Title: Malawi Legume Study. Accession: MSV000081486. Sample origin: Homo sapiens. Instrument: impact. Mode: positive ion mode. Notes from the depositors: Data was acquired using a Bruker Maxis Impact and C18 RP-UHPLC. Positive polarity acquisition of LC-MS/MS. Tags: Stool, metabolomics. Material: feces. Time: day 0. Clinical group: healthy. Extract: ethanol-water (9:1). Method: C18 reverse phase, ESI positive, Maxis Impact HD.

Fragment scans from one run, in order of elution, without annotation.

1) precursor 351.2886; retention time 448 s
**Big peaks [> 30 %]** 351.2892
**Small peaks [≤ 5 %]** 349.1831 / 331.3076 / 303.2289 / 296.1453 / 292.2575 / 274.2549 / 273.1031 / 223.1320 / 204.9919 / 183.9913 / 168.0090 / 161.0688 / 146.0586 / 131.0856 / 125.0968 / 104.0161 / 81.0712

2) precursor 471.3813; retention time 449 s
**Big peaks [> 30 %]** 469.2859 / 469.2495 / 435.2451 / 412.2293 / 389.1933 / 300.2620 / 287.6870 / 279.2792 / 218.0570 / 217.0630 / 205.1001 / 194.0313 / 190.0802 / 157.0868 / 140.0702 / 136.0801 / 129.1098 / 83.0836

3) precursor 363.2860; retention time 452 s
**Big peaks [> 30 %]** 363.2912
**Mid-size peaks [5–30 %]** 361.3609 / 361.1413 / 347.2971 / 311.1559 / 293.2860 / 285.1520 / 243.1005 / 223.0003 / 204.0836 / 177.0175 / 164.0787 / 158.9682 / 149.0089 / 112.0676 / 89.0635 / 82.0263 / 81.0720

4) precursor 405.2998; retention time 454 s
**Big peaks [> 30 %]** 405.2993
**Mid-size peaks [5–30 %]** 361.3220 / 361.2865 / 360.3262
**Small peaks [≤ 5 %]** 403.2168 / 403.1825 / 403.1515 / 359.8718 / 349.1851 / 339.2162 / 337.0989 / 336.2342 / 303.2279 / 283.1354 / 255.0713 / 214.1874 / 126.0683 / 125.0615

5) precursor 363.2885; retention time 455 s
**Big peaks [> 30 %]** 363.2895
**Small peaks [≤ 5 %]** 361.3678 / 347.2914 / 345.2354 / 345.2009 / 339.2277 / 327.1917 / 319.1516 / 289.2548 / 265.1349 / 245.0069 / 226.9590 / 201.0735 / 186.0022 / 185.1243 / 137.0953 / 132.9880 / 115.0762

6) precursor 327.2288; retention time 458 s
**Big peaks [> 30 %]** 327.2309
**Mid-size peaks [5–30 %]** 325.1571 / 266.2599 / 265.2525 / 236.9145 / 228.1364 / 227.1186 / 220.2017 / 210.1964 / 207.1313 / 168.1485 / 151.1493
**Small peaks [≤ 5 %]** 299.2578 / 282.0869 / 223.1687 / 195.0564 / 123.1198 / 99.0704

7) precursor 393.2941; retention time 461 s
**Big peaks [> 30 %]** 391.1592 / 377.3247 / 351.1297 / 337.1112 / 333.2135 / 280.1381 / 237.1159 / 222.1241 / 206.1310 / 200.9994 / 195.9745 / 195.1250 / 181.0858 / 151.1158 / 137.0575 / 132.1031 / 97.0654 / 88.0204

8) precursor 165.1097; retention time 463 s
**Big peaks [> 30 %]** 124.0867
**Mid-size peaks [5–30 %]** 165.1078 / 136.0520 / 125.0895 / 125.0695 / 83.0613
**Small peaks [≤ 5 %]** 148.0894 / 123.0936

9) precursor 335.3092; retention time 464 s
**Big peaks [> 30 %]** 335.3090
**Mid-size peaks [5–30 %]** 333.3550 / 318.3048 / 279.1590 / 275.9576 / 266.1230 / 258.8599 / 251.1238 / 230.9534 / 196.1097 / 171.1276 / 161.1054 / 139.0903 / 137.1104 / 135.0964 / 131.0626 / 95.0893 / 80.9494

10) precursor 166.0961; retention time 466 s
**Big peaks [> 30 %]** 166.0980 / 124.0883
**Mid-size peaks [5–30 %]** 151.1055 / 125.0823 / 122.0847 / 108.0357
**Small peaks [≤ 5 %]** 151.0173 / 148.0715 / 129.9675 / 120.0784 / 109.0014 / 107.0574 / 86.0379 / 83.0603 / 80.9460

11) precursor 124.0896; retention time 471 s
**Big peaks [> 30 %]** 124.0881
**Small peaks [≤ 5 %]** 115.9689 / 83.0607

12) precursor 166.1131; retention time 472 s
**Big peaks [> 30 %]** 124.0877
**Mid-size peaks [5–30 %]** 148.0877 / 127.0500 / 125.0891
**Small peaks [≤ 5 %]** 151.0127 / 149.0786 / 142.9654 / 138.9880 / 126.0883 / 120.0788 / 84.0456 / 81.0427

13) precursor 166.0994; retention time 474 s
**Big peaks [> 30 %]** 166.0986 / 124.0868
**Mid-size peaks [5–30 %]** 125.0753
**Small peaks [≤ 5 %]** 150.0688 / 148.0874 / 126.0512 / 123.0820 / 122.0517 / 120.0807 / 107.0591 / 85.0309 / 84.0469 / 81.0373

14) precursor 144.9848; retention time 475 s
**Big peaks [> 30 %]** 144.9834 / 121.9674
**Mid-size peaks [5–30 %]** 135.9702 / 131.9612 / 104.0460 / 87.0209 / 85.0388
**Small peaks [≤ 5 %]** 105.9549

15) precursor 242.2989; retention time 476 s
**Big peaks [> 30 %]** 225.1073 / 214.0415 / 185.1343 / 184.1127 / 172.0132 / 171.9479 / 165.0680 / 158.1277 / 121.0656

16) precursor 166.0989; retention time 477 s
**Big peaks [> 30 %]** 166.1005 / 124.0883
**Mid-size peaks [5–30 %]** 150.0606 / 125.0784 / 107.0616 / 84.0465
**Small peaks [≤ 5 %]** 127.0105 / 123.0907

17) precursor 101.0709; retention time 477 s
**Big peaks [> 30 %]** 101.0717
**Small peaks [≤ 5 %]** 83.0867

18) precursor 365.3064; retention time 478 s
**Big peaks [> 30 %]** 365.3048 / 363.1956
**Mid-size peaks [5–30 %]** 320.8640 / 275.1081 / 253.1150 / 243.0999 / 226.9418 / 195.1297 / 183.0823 / 164.0017 / 163.0683 / 138.0559 / 123.1181 / 121.1014 / 108.9995 / 90.9765 / 85.1047 / 82.9443

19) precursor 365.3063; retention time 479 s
**Big peaks [> 30 %]** 365.3054
**Small peaks [≤ 5 %]** 363.3001 / 363.2196 / 363.1258 / 352.2428 / 344.1776 / 318.9627 / 305.2479 / 277.1492 / 263.0492 / 237.0261 / 232.2952 / 163.9828 / 150.9253 / 139.0717 / 124.0809 / 105.0043 / 87.0469

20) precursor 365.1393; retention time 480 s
**Big peaks [> 30 %]** 365.1408
**Mid-size peaks [5–30 %]** 90.9786
**Small peaks [≤ 5 %]** 363.2697 / 363.2275 / 363.1615 / 363.1038 / 345.7921 / 305.1816 / 279.1297 / 279.0507 / 277.1032 / 275.1271 / 243.0895 / 235.0376 / 219.9217 / 183.0640 / 163.0792 / 151.9444

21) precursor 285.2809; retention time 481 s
**Big peaks [> 30 %]** 285.2825
**Mid-size peaks [5–30 %]** 242.1111 / 240.9982 / 216.9177 / 201.1849 / 195.1807 / 191.1506 / 162.8839 / 149.1387 / 111.1139 / 107.0881 / 105.0687 / 103.0773 / 89.0576 / 85.1025 / 85.0879 / 75.0409
**Small peaks [≤ 5 %]** 215.2062

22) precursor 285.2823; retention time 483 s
**Big peaks [> 30 %]** 285.2834
**Mid-size peaks [5–30 %]** 242.1675 / 240.0275 / 229.1464 / 183.1000 / 168.0446 / 139.1129 / 109.0987 / 103.0775 / 99.1114 / 97.1001 / 89.0591 / 83.0872 / 81.0716 / 80.9475
**Small peaks [≤ 5 %]** 229.2088 / 173.1057 / 132.1584

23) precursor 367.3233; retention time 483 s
**Big peaks [> 30 %]** 367.3228 / 365.1405
**Small peaks [≤ 5 %]** 365.2569 / 337.1537 / 306.1271 / 279.2732 / 261.1783 / 204.1196 / 175.1476 / 171.0269 / 155.0692 / 139.0742 / 124.0849 / 123.0419 / 105.0048 / 87.0427

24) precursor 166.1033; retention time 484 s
**Big peaks [> 30 %]** 124.0888
**Mid-size peaks [5–30 %]** 148.0875 / 125.0852
**Small peaks [≤ 5 %]** 149.0665 / 147.0442 / 123.0478 / 107.0317 / 84.0405

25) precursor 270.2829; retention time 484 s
**Big peaks [> 30 %]** 270.2815
**Mid-size peaks [5–30 %]** 230.1359 / 83.0833
**Small peaks [≤ 5 %]** 243.1238 / 231.1211 / 227.1203 / 213.1261 / 206.1300 / 203.0870 / 200.9839 / 195.1380 / 168.1782 / 168.0314 / 157.0855 / 141.0941 / 99.1176 / 95.0851 / 85.0998

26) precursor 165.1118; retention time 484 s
**Big peaks [> 30 %]** 124.0877
**Mid-size peaks [5–30 %]** 165.1106 / 148.0881 / 125.0725 / 124.1125 / 108.0392
**Small peaks [≤ 5 %]** 158.0013 / 149.1098 / 123.0710 / 122.0728 / 107.0584 / 104.9923 / 83.0574 / 82.0255

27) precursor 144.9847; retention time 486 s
**Big peaks [> 30 %]** 121.9670
**Mid-size peaks [5–30 %]** 131.9622 / 104.0475 / 85.0400
**Small peaks [≤ 5 %]** 130.0329 / 123.9567 / 117.9791

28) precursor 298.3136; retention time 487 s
**Big peaks [> 30 %]** 298.3131
**Mid-size peaks [5–30 %]** 296.2562 / 276.0049 / 256.2677 / 230.1429 / 213.1605 / 185.8908 / 184.8879 / 183.1033 / 162.9053 / 139.1134 / 109.1051 / 109.0495
**Small peaks [≤ 5 %]** 239.0219 / 213.1104 / 173.0604 / 101.0725 / 80.9484

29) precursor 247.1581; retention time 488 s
**Big peaks [> 30 %]** 124.0875
**Mid-size peaks [5–30 %]** 212.1486 / 206.1365 / 189.1164 / 148.0918 / 125.0930
**Small peaks [≤ 5 %]** 219.1459 / 216.0839 / 204.0750 / 191.1117 / 190.9895 / 188.9897 / 188.1196 / 184.0921 / 165.1174 / 125.0713

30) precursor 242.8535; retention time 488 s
**Big peaks [> 30 %]** 241.1322 / 230.1472 / 198.0534 / 184.8954 / 159.0881 / 142.1565 / 123.1155 / 113.8876
**Mid-size peaks [5–30 %]** 136.1003 / 94.0687

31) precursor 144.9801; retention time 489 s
**Big peaks [> 30 %]** 121.9679
**Mid-size peaks [5–30 %]** 144.9822 / 131.9604 / 123.9628 / 104.0431 / 98.9525 / 85.0407

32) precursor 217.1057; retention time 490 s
**Big peaks [> 30 %]** 217.1048
**Mid-size peaks [5–30 %]** 215.1015 / 201.1267 / 198.0683 / 192.9799 / 177.1049 / 171.0812 / 151.9477 / 148.0856

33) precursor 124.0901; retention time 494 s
**Big peaks [> 30 %]** 124.0881
**Small peaks [≤ 5 %]** 116.9772 / 83.0625 / 78.0347

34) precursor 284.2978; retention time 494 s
**Big peaks [> 30 %]** 284.2980
**Mid-size peaks [5–30 %]** 268.1176 / 266.2864 / 266.2672 / 255.1100 / 249.9112 / 210.0778 / 209.1591 / 194.9394 / 165.0889 / 163.1468 / 97.1032 / 90.9762 / 84.0801 / 83.0487
**Small peaks [≤ 5 %]** 234.0191 / 189.1636 / 136.1224

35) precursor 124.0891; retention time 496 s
**Big peaks [> 30 %]** 124.0881
**Small peaks [≤ 5 %]** 115.9677 / 107.0600 / 84.0599 / 83.0615

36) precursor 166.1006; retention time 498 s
**Big peaks [> 30 %]** 166.0994 / 124.0890
**Mid-size peaks [5–30 %]** 148.0856 / 125.0960 / 125.0725
**Small peaks [≤ 5 %]** 151.1106 / 151.0063 / 149.0853 / 138.1046 / 125.9669 / 123.0873 / 120.0825

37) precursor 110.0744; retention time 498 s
**Big peaks [> 30 %]** 110.0731 / 106.0175 / 97.0123
**Mid-size peaks [5–30 %]** 98.0001 / 89.0057 / 87.0015

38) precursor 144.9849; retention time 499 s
**Big peaks [> 30 %]** 121.9669
**Mid-size peaks [5–30 %]** 144.9810 / 131.9660 / 123.9655 / 104.0478 / 85.0398
**Small peaks [≤ 5 %]** 129.0331 / 122.9732 / 121.8744 / 116.9741 / 103.0480 / 101.0726

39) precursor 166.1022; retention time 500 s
**Big peaks [> 30 %]** 166.1001 / 124.0880
**Mid-size peaks [5–30 %]** 125.0867
**Small peaks [≤ 5 %]** 150.0658 / 149.0907 / 148.0884 / 115.9653 / 111.9745 / 107.0627 / 97.0758 / 84.0450 / 81.0383

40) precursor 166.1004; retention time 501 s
**Big peaks [> 30 %]** 166.0985 / 124.0882
**Mid-size peaks [5–30 %]** 148.0933 / 125.0756
**Small peaks [≤ 5 %]** 151.0134 / 150.0666 / 149.0834 / 138.1036 / 127.0120 / 126.0575 / 125.1114 / 123.0989 / 111.0570 / 84.0837 / 84.0431 / 84.0312

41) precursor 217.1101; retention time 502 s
**Big peaks [> 30 %]** 217.1077
**Mid-size peaks [5–30 %]** 199.2215 / 194.9620 / 177.1076 / 176.1015 / 175.0894 / 174.9567 / 123.0714 / 90.9771 / 80.9493

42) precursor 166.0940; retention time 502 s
**Big peaks [> 30 %]** 124.0888
**Mid-size peaks [5–30 %]** 148.0868 / 125.0829 / 107.0636 / 85.0414 / 84.0481
**Small peaks [≤ 5 %]** 149.0836 / 147.0829 / 122.9733 / 122.0309 / 109.0770 / 94.0289 / 83.0615 / 81.9058

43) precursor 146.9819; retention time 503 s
**Big peaks [> 30 %]** 146.9828 / 123.9665
**Mid-size peaks [5–30 %]** 107.0669
**Small peaks [≤ 5 %]** 133.9611

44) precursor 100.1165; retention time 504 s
**Big peaks [> 30 %]** 83.0853
**Mid-size peaks [5–30 %]** 100.1154 / 97.0121

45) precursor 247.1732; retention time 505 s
**Big peaks [> 30 %]** 247.1704 / 148.0903 / 124.0878
**Mid-size peaks [5–30 %]** 206.1538 / 184.8761 / 165.1148 / 151.0906 / 126.0897 / 124.0468 / 122.0748 / 107.0612 / 91.0271 / 90.9784
**Small peaks [≤ 5 %]** 176.1229 / 125.0810

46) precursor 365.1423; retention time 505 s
**Big peaks [> 30 %]** 365.1395
**Mid-size peaks [5–30 %]** 243.1049 / 199.0579 / 198.0110 / 177.0995 / 158.9635 / 135.0799 / 90.9789
**Small peaks [≤ 5 %]** 363.1705 / 318.1754 / 318.1241 / 307.1929 / 305.2147 / 293.9208 / 277.1409 / 261.1741 / 226.9578 / 97.0652

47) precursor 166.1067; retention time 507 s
**Big peaks [> 30 %]** 124.0872
**Mid-size peaks [5–30 %]** 148.0880 / 125.0758 / 84.0453
**Small peaks [≤ 5 %]** 142.9711 / 130.9716 / 126.0931 / 124.0398 / 123.0927 / 122.0820 / 85.0423 / 83.0642

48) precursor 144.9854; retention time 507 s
**Big peaks [> 30 %]** 144.9837 / 121.9675
**Mid-size peaks [5–30 %]** 131.9619
**Small peaks [≤ 5 %]** 131.9335 / 123.9643 / 104.0442 / 86.0414 / 85.0398 / 81.9968

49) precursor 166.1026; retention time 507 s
**Big peaks [> 30 %]** 166.0995 / 124.0881
**Small peaks [≤ 5 %]** 151.0153 / 149.0953 / 148.0868 / 147.0845 / 147.0497 / 131.9976 / 125.0854 / 125.0704 / 124.0513 / 123.0910 / 108.0040 / 107.0607 / 84.0462 / 81.0438 / 77.9436

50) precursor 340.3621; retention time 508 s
**Big peaks [> 30 %]** 340.3622
**Mid-size peaks [5–30 %]** 338.1130 / 255.1573 / 164.1510
**Small peaks [≤ 5 %]** 338.0229 / 271.0483 / 260.0920 / 221.1094 / 216.1288 / 208.8818 / 186.1895 / 175.9507 / 169.0874 / 163.0773 / 161.0249 / 144.1355 / 97.1032 / 80.9461

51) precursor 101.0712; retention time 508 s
**Big peaks [> 30 %]** 101.0714
**Small peaks [≤ 5 %]** 83.0874

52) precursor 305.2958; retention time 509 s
**Big peaks [> 30 %]** 305.2969
**Mid-size peaks [5–30 %]** 262.8314 / 245.1154 / 162.9111 / 159.1193 / 132.9813 / 124.1039 / 124.0877 / 123.0909
**Small peaks [≤ 5 %]** 303.1857 / 288.8990 / 287.1974 / 258.8941 / 246.1482 / 212.2165 / 138.9049 / 119.0854 / 107.9570

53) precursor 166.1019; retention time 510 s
**Big peaks [> 30 %]** 124.0862
**Mid-size peaks [5–30 %]** 148.0880 / 125.0864 / 125.0692
**Small peaks [≤ 5 %]** 149.0862 / 107.0437 / 81.0424

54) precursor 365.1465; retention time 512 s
**Big peaks [> 30 %]** 226.9491 / 184.8907 / 151.0142 / 121.1033 / 90.9750
**Mid-size peaks [5–30 %]** 363.2086 / 320.8578 / 277.2348 / 272.9157 / 267.1094 / 224.0780 / 207.1066 / 193.0904 / 172.1188 / 170.0067 / 164.0793 / 158.9612 / 82.9431

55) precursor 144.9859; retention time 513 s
**Big peaks [> 30 %]** 144.9830 / 121.9661
**Mid-size peaks [5–30 %]** 131.9615 / 123.9651
**Small peaks [≤ 5 %]** 85.0388

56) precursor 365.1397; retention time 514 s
**Big peaks [> 30 %]** 363.0629 / 334.1248 / 321.1580 / 226.9501 / 190.9973 / 90.9773
**Mid-size peaks [5–30 %]** 345.3330 / 337.1280 / 279.1508 / 269.2246 / 257.7502 / 257.2932 / 244.1201 / 223.0328 / 199.1385 / 195.0432 / 130.0585 / 123.0410

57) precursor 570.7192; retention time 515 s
**Big peaks [> 30 %]** 570.7174
**Mid-size peaks [5–30 %]** 568.5641 / 568.5277 / 555.2115 / 403.2144 / 363.9262 / 323.2764 / 282.2820 / 276.7443 / 237.1461 / 215.1501 / 209.0966 / 186.1284 / 169.0261 / 163.0090 / 135.0817 / 117.0899 / 87.0455

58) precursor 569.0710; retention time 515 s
**Big peaks [> 30 %]** 551.7202 / 478.7234 / 311.2987 / 310.3101 / 294.9456 / 285.3026 / 284.8176 / 280.2599 / 256.0925 / 247.8280 / 244.1599 / 226.9529 / 195.9748 / 184.8893 / 176.0852 / 175.1315 / 158.9704 / 133.0893

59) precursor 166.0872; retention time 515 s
**Big peaks [> 30 %]** 124.0870
**Mid-size peaks [5–30 %]** 148.0844 / 125.0862
**Small peaks [≤ 5 %]** 151.0087 / 150.0658 / 125.1110 / 107.0497 / 84.0472 / 83.0596

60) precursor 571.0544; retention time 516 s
**Big peaks [> 30 %]** 571.0496
**Mid-size peaks [5–30 %]** 569.3151 / 568.5599 / 553.4309 / 515.4569 / 506.3525 / 365.9840 / 364.1451 / 284.8102 / 255.1573 / 244.1622 / 186.1206 / 176.1488 / 164.9224 / 117.0931 / 81.0293
**Small peaks [≤ 5 %]** 337.1023 / 99.0663

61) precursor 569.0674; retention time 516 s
**Big peaks [> 30 %]** 567.3625 / 566.5384 / 564.3879 / 563.4037 / 553.7286 / 441.3062 / 380.7499 / 351.2250 / 310.3053 / 302.2150 / 282.2818 / 263.9532 / 244.1434 / 233.0272 / 175.1352 / 170.0230 / 155.0852 / 82.0783

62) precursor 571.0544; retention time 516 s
**Big peaks [> 30 %]** 571.0545
**Mid-size peaks [5–30 %]** 569.4462 / 569.0510 / 478.3759 / 291.2059 / 247.8308 / 244.1696 / 233.1790 / 231.9709 / 215.1442 / 186.1235 / 175.1331 / 117.0897 / 81.0321
**Small peaks [≤ 5 %]** 569.3316 / 568.4113 / 556.9495 / 148.0253

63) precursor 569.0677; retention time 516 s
**Big peaks [> 30 %]** 556.4107 / 467.2179 / 429.2852 / 400.2656 / 282.2766 / 267.1754 / 233.1756 / 226.9560 / 225.7784 / 215.1440 / 186.1231 / 184.8847 / 118.0968 / 117.0934 / 81.0316
**Mid-size peaks [5–30 %]** 567.3596 / 566.4410 / 302.2903

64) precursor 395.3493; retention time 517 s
**Big peaks [> 30 %]** 395.3534
**Mid-size peaks [5–30 %]** 393.3420 / 393.3086 / 377.3334 / 338.1273 / 337.1078 / 251.1368 / 231.7684 / 191.1841 / 181.2015 / 158.9677 / 90.9749 / 82.9408
**Small peaks [≤ 5 %]** 191.0159 / 190.9062 / 168.0333 / 159.0812 / 99.1146

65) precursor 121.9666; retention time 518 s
**Big peaks [> 30 %]** 122.0959 / 121.9651
**Mid-size peaks [5–30 %]** 122.1489 / 122.0670 / 121.0761

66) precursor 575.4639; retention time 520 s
**Big peaks [> 30 %]** 575.4633
**Mid-size peaks [5–30 %]** 573.4911 / 573.3509 / 338.1196 / 321.2387 / 236.1226 / 233.0335 / 184.8855 / 169.0473
**Small peaks [≤ 5 %]** 572.4040 / 572.0327 / 506.3803 / 287.2278 / 264.2653 / 261.0187 / 178.0089 / 90.9806 / 81.0706

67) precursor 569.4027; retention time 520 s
**Big peaks [> 30 %]** 567.3512 / 567.3010 / 504.4334 / 408.2546 / 389.2481 / 367.2159 / 352.8047 / 311.3166 / 186.1246 / 175.1342 / 164.0031 / 117.0921 / 81.0321
**Mid-size peaks [5–30 %]** 567.8679 / 337.1103 / 305.8785 / 290.1546 / 282.2731

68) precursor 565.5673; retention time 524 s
**Big peaks [> 30 %]** 565.5617 / 563.3867 / 563.3514 / 310.3120 / 282.2802
**Mid-size peaks [5–30 %]** 563.4739 / 562.3943 / 562.3157 / 437.7909 / 299.3069 / 242.8642 / 226.9628 / 215.1452 / 185.8869 / 184.8878 / 158.9658 / 111.1226 / 87.0426

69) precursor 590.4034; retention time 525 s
**Big peaks [> 30 %]** 590.4009 / 588.5486 / 587.5475
**Mid-size peaks [5–30 %]** 588.8936 / 586.2689 / 549.9883 / 462.2865 / 380.2598 / 344.1726 / 343.1607 / 318.8510 / 312.2065 / 305.8755 / 264.2716 / 215.1398 / 186.1255 / 184.8911
**Small peaks [≤ 5 %]** 464.2052

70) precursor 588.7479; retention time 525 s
**Big peaks [> 30 %]** 585.9501 / 447.3752 / 352.7975 / 346.7907 / 344.1707 / 343.1660 / 342.2208 / 306.1933 / 302.2073 / 267.1778 / 255.1557 / 247.1599 / 233.1724 / 215.1342 / 186.1230 / 175.1271 / 135.0941 / 117.0915

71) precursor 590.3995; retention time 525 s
**Big peaks [> 30 %]** 590.4007 / 588.5532 / 587.5504
**Mid-size peaks [5–30 %]** 588.8849 / 588.3802 / 587.4854 / 389.2474 / 267.1759 / 264.2650 / 247.8343 / 233.1775 / 215.1440 / 186.1237 / 117.0912 / 99.0805
**Small peaks [≤ 5 %]** 447.3870 / 343.1624 / 309.2735

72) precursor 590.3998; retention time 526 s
**Big peaks [> 30 %]** 590.4030 / 588.5533 / 587.5494
**Mid-size peaks [5–30 %]** 588.8895 / 588.3983 / 576.5648 / 302.2063 / 264.2682 / 247.8303 / 244.1649 / 233.1747 / 215.1453 / 186.1266 / 117.0916
**Small peaks [≤ 5 %]** 343.1636 / 248.1679 / 236.2379 / 184.8903

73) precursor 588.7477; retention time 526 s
**Big peaks [> 30 %]** 371.2332 / 302.2129 / 273.1934 / 267.1758 / 186.1203 / 175.1306 / 81.0315
**Mid-size peaks [5–30 %]** 585.4875 / 389.2537 / 291.2229 / 287.2013 / 273.1613 / 247.8369 / 233.1706 / 215.1478 / 195.9681 / 117.0923 / 101.0623

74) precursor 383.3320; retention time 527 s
**Big peaks [> 30 %]** 381.1626 / 381.1331 / 320.2820 / 267.1207 / 253.1968 / 245.1910 / 242.1910 / 203.1279 / 191.0018 / 175.1081 / 173.0967 / 161.1339 / 139.0437 / 123.0789 / 109.0667 / 107.0861 / 95.0811 / 80.9469
